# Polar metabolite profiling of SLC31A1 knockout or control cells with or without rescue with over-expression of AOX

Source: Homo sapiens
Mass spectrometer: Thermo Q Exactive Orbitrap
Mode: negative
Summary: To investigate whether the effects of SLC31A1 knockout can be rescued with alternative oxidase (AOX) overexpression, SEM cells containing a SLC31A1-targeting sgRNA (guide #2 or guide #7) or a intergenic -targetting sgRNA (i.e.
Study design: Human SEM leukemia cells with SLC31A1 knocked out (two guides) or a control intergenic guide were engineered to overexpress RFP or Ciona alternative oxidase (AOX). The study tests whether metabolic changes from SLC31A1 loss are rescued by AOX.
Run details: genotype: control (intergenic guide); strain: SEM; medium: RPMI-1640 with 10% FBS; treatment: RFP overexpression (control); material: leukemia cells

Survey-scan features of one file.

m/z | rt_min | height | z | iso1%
431.048 | 12.36 | 1.8e5 | - | -
403.053 | 12.36 | 1.6e5 | 1 | 19
153.992 | 12.36 | 1.4e5 | - | -
533.079 | 12.36 | 1.4e5 | - | -
341.016 | 12.36 | 1.1e5 | - | -
154.996 | 12.36 | 1.1e5 | - | -
219.015 | 12.36 | 7.6e4 | - | -
383.047 | 12.38 | 2.4e5 | 1 | 17
317.052 | 12.38 | 1.1e5 | - | -
249.026 | 12.39 | 2.0e5 | 1 | 4
199.008 | 12.39 | 1.1e5 | - | -
405.069 | 12.41 | 1.7e5 | - | -
257.982 | 12.41 | 3.0e5 | - | -
565.107 | 12.41 | 1.2e5 | 1 | 33
463.075 | 12.41 | 8.4e4 | - | -
129.039 | 12.41 | 7.8e4 | - | -
509.079 | 12.46 | 7.4e4 | - | -
312.037 | 12.46 | 3.7e5 | 1 | 12
371.027 | 12.46 | 2.2e5 | 1 | 22
538.085 | 12.46 | 8.4e4 | - | -
87.009 | 12.49 | 6.2e5 | - | -
339.047 | 12.49 | 1.2e5 | - | -
217.019 | 12.49 | 1.1e5 | - | -
216.015 | 12.51 | 1.3e6 | - | -
427.054 | 12.51 | 7.1e5 | 1 | 17
172.025 | 12.51 | 4.4e5 | - | -
391.053 | 12.51 | 1.3e5 | - | -
185.987 | 12.51 | 1.2e5 | - | -
143.072 | 12.51 | 8.5e4 | - | -
451.074 | 12.53 | 3.0e5 | - | -
426.058 | 12.53 | 2.0e5 | - | -
261.025 | 12.54 | 4.9e5 | 1 | 12
381.032 | 12.57 | 1.7e5 | - | -
112.999 | 12.57 | 1.1e5 | - | -
353.037 | 12.59 | 3.6e5 | - | -
387.058 | 12.59 | 2.6e5 | 1 | 18
257.982 | 12.59 | 1.3e5 | - | -
361.042 | 12.62 | 4.9e5 | - | -
309.047 | 12.62 | 1.7e5 | - | -
171.067 | 12.64 | 9.4e4 | - | -
567.123 | 12.64 | 9.3e4 | - | -
157.051 | 12.64 | 7.6e4 | - | -
409.044 | 12.67 | 3.0e5 | - | -
515.090 | 12.67 | 3.0e5 | - | -
579.029 | 12.67 | 1.3e5 | 1 | 22
154.003 | 12.67 | 1.2e5 | - | -
477.069 | 12.67 | 1.1e5 | - | -
391.033 | 12.67 | 9.5e4 | - | -
166.999 | 12.67 | 8.0e4 | - | -
347.048 | 12.67 | 7.9e4 | - | -
99.009 | 12.69 | 6.8e5 | - | -
257.982 | 12.69 | 1.7e5 | - | -
369.009 | 12.69 | 1.4e5 | 1 | 16
285.026 | 12.69 | 1.4e5 | - | -
505.064 | 12.69 | 8.4e4 | - | -
190.008 | 12.72 | 3.1e5 | - | -
349.031 | 12.74 | 2.8e5 | 1 | 14
187.966 | 12.74 | 1.5e5 | - | -
231.051 | 12.74 | 1.2e5 | - | -
231.015 | 12.77 | 7.0e5 | 1 | 9
159.030 | 12.80 | 6.6e5 | 1 | 7
303.036 | 12.80 | 3.1e5 | - | -
345.059 | 12.80 | 1.3e5 | - | -
189.041 | 12.80 | 9.8e4 | - | -
408.047 | 12.80 | 8.0e4 | - | -
306.986 | 12.82 | 8.8e5 | 1 | 14
169.015 | 12.82 | 7.0e5 | - | -
245.030 | 12.82 | 3.4e5 | - | -
162.894 | 12.82 | 9.5e4 | - | -
187.025 | 12.85 | 2.8e5 | - | -
139.004 | 12.85 | 1.1e5 | - | -
424.055 | 12.85 | 9.5e4 | - | -
240.871 | 12.85 | 7.7e4 | - | -
537.107 | 12.87 | 1.5e5 | - | -
397.044 | 12.87 | 1.4e5 | 1 | 17
379.033 | 12.87 | 2.9e5 | - | -
157.014 | 12.87 | 2.5e5 | - | -
493.064 | 12.87 | 1.2e5 | - | -
297.047 | 12.87 | 1.1e5 | 1 | 10
477.090 | 12.87 | 9.8e4 | 1 | 15
215.998 | 12.87 | 9.4e4 | - | -
581.101 | 12.87 | 9.2e4 | - | -
219.015 | 12.92 | 2.2e5 | - | -
210.986 | 12.92 | 1.3e5 | - | -
153.991 | 12.92 | 7.6e4 | - | -
73.030 | 12.95 | 1.7e5 | - | -
379.016 | 12.97 | 1.1e5 | - | -
124.988 | 13.00 | 8.3e4 | - | -
365.037 | 13.05 | 1.4e5 | - | -
307.031 | 13.07 | 4.8e5 | 1 | 13
659.094 | 13.07 | 1.3e5 | - | -
292.978 | 13.10 | 1.3e5 | - | -
367.053 | 13.10 | 2.5e5 | - | -
140.983 | 13.10 | 1.5e5 | - | -
83.014 | 13.13 | 2.3e5 | - | -
370.956 | 13.13 | 1.2e5 | - | -
293.052 | 13.13 | 1.0e5 | - | -
343.031 | 13.21 | 1.1e5 | 1 | 22
387.058 | 13.23 | 2.1e5 | 1 | 18
319.031 | 13.23 | 5.6e5 | - | -
